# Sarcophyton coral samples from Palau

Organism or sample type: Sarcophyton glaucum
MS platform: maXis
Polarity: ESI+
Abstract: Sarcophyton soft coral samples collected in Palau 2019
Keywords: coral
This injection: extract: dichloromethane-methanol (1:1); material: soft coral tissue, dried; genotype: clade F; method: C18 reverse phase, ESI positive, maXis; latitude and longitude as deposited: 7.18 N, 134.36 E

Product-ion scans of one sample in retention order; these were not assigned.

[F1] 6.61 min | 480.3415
Product m/z  Intensity
98.070  67
98.958  42
154.991  40
308.321  999
309.325  228
326.333  158
327.337  66
480.340  92

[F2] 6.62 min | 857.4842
Product m/z  Intensity
398.205  13
398.708  7
407.210  18
407.714  10
408.218  6
437.220  23
437.723  13
438.225  5
797.463  100
798.467  53
799.476  17
854.975  5
855.473  5
857.485  999

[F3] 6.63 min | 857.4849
Product m/z  Intensity
398.205  16
398.708  10
407.211  18
407.712  7
437.221  16
437.722  10
797.464  104
798.468  55
799.470  18
800.480  7
855.477  5
857.485  999

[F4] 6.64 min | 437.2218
Product m/z  Intensity
81.041  163
123.093  170
135.095  157
320.176  131
347.173  128
356.176  184
362.212  213
365.181  201
384.204  219
389.201  164
389.700  140
398.204  999
398.708  404
399.206  182
407.210  579
407.716  190
408.215  139
416.212  178

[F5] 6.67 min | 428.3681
Product m/z  Intensity
85.000  699
86.004  29
144.081  120
267.257  47
311.284  29
369.292  226
370.297  31
428.368  999

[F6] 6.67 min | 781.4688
Product m/z  Intensity
135.093  13
317.198  17
339.182  20
365.199  15
393.197  65
394.204  12
465.257  287
466.265  98
467.272  75
468.276  15
501.261  31
513.259  40
514.272  17
681.412  26
682.414  14
709.411  24
710.418  19
781.468  999

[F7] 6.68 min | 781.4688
Product m/z  Intensity
119.064  47
135.095  45
147.095  32
203.161  59
339.181  33
363.147  43
393.199  39
465.258  284
466.262  111
467.272  165
468.276  48
501.262  68
513.259  97
514.263  51
681.412  46
709.414  33
779.452  48
781.469  999

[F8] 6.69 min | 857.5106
Product m/z  Intensity
104.079  12
184.055  17
353.202  10
449.221  9
467.273  10
482.360  24
486.297  8
527.297  148
528.304  59
529.308  15
668.604  19
669.610  13
797.465  28
797.496  28
798.486  25
799.476  24
855.476  31
857.517  999

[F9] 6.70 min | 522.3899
Product m/z  Intensity
86.069  128
104.081  786
124.977  316
181.008  210
184.055  936
240.085  226
519.262  72
522.389  999

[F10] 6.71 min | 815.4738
Product m/z  Intensity
109.077  5
121.077  6
135.096  9
149.113  6
161.113  9
175.056  34
175.131  5
259.155  5
431.291  6
433.233  5
449.304  6
486.290  16
489.218  7
721.487  6
771.479  6
813.483  12
815.474  999

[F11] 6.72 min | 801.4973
Product m/z  Intensity
109.076  109
121.077  79
135.094  82
149.112  86
201.147  79
217.180  156
327.151  112
403.220  96
421.231  170
431.216  88
449.228  999
450.232  348
487.245  284
488.244  84
705.455  75
797.465  151
798.466  700
799.475  323

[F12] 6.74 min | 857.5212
Product m/z  Intensity
353.198  19
467.277  15
482.354  15
527.296  268
528.302  128
529.302  24
797.501  36
798.499  13
843.466  33
844.462  14
855.504  25
857.520  999

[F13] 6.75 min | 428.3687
Product m/z  Intensity
85.000  991
86.003  66
95.058  43
144.081  129
145.082  43
341.174  66
369.292  222
370.296  55
428.369  999

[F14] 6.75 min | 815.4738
Product m/z  Intensity
93.042  79
121.078  49
135.095  119
147.096  72
149.110  60
161.113  51
163.129  45
175.056  418
175.130  46
176.060  47
259.152  48
269.142  48
341.172  73
431.291  57
486.289  246
487.305  45
813.461  186
815.473  999

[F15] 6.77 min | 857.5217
Product m/z  Intensity
104.083  17
353.201  28
482.361  20
527.296  394
528.301  167
529.303  47
797.499  24
843.474  18
855.490  21
857.520  999

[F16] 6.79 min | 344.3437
Product m/z  Intensity
71.055  93
74.030  709
93.043  63
105.044  61
131.064  85
135.096  88
143.069  51
145.078  57
149.107  64
163.049  53
169.082  80
171.100  66
197.118  52
344.343  999

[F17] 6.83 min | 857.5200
Product m/z  Intensity
353.200  41
467.271  36
527.296  625
528.300  234
529.304  47
797.474  28
857.521  999

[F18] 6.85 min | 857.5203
Product m/z  Intensity
353.202  49
527.296  739
528.300  300
529.305  52
797.473  42
857.521  999

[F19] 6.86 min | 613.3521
Product m/z  Intensity
119.061  612
121.077  869
133.077  468
143.064  455
145.079  560
149.075  842
157.081  643
171.097  445
173.114  541
181.083  458
183.099  466
195.099  518
211.133  743
223.132  621
225.149  442
237.149  473
319.197  456
553.330  999

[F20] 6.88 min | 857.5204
Product m/z  Intensity
104.081  47
159.093  25
184.058  34
353.206  35
391.240  64
467.270  39
482.355  70
509.287  25
527.296  543
528.302  191
529.310  31
668.611  34
797.478  30
798.466  25
799.490  29
855.448  39
855.497  35
857.516  999

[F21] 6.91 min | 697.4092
Product m/z  Intensity
321.174  100
322.170  35
339.184  494
340.189  161
341.194  39
371.173  26
380.193  51
381.196  461
382.198  129
383.207  26
593.384  33
594.392  32
637.390  266
638.393  114
639.393  73
655.391  53
695.397  29
697.409  999

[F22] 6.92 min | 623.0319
Product m/z  Intensity
289.932  54
291.928  41
331.945  93
351.951  72
393.963  198
395.961  43
413.970  122
415.967  118
455.983  156
457.978  54
475.990  171
477.986  339
478.986  38
540.004  832
541.008  89
558.015  280
559.019  37
623.032  999

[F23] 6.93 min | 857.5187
Product m/z  Intensity
104.081  10
353.201  29
440.311  13
441.321  8
467.274  10
482.355  10
527.295  174
528.301  70
529.307  20
797.469  17
798.474  13
799.482  13
855.469  13
857.519  999

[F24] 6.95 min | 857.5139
Product m/z  Intensity
353.201  29
440.312  155
441.316  42
442.314  11
467.274  16
527.296  209
528.301  86
529.304  20
797.464  71
798.468  33
799.472  11
855.473  11
857.510  999

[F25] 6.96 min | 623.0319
Product m/z  Intensity
289.933  48
331.945  81
351.953  56
393.964  154
413.972  102
415.968  92
455.983  137
475.991  166
477.986  273
540.004  746
541.007  90
558.016  235
623.031  999

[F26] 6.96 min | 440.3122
Product m/z  Intensity
124.014  22
130.006  19
152.048  101
153.052  16
166.066  32
176.087  13
222.129  16
234.104  11
236.148  20
242.112  11
347.182  14
360.315  73
361.319  17
362.296  14
376.311  201
377.319  44
425.290  32
440.312  999

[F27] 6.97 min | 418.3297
Product m/z  Intensity
108.022  146
336.317  421
337.320  93
354.329  999
355.332  211

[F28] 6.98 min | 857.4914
Product m/z  Intensity
104.082  12
353.199  20
440.312  105
441.316  30
467.279  14
482.360  8
527.297  190
528.299  82
529.303  21
668.604  10
797.465  101
798.466  49
799.469  19
855.476  23
857.491  999

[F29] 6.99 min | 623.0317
Product m/z  Intensity
269.924  37
289.932  54
291.927  37
331.945  94
351.951  75
353.947  36
393.964  185
395.961  40
413.971  119
415.967  105
455.985  155
457.980  57
475.989  202
477.986  317
540.005  813
541.007  98
558.015  272
623.032  999

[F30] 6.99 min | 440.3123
Product m/z  Intensity
93.042  34
130.009  35
152.047  72
185.114  38
233.105  36
236.148  53
242.111  49
292.216  26
349.197  31
357.236  28
360.318  53
376.311  225
377.312  51
398.206  40
421.268  91
422.270  42
425.296  25
440.312  999
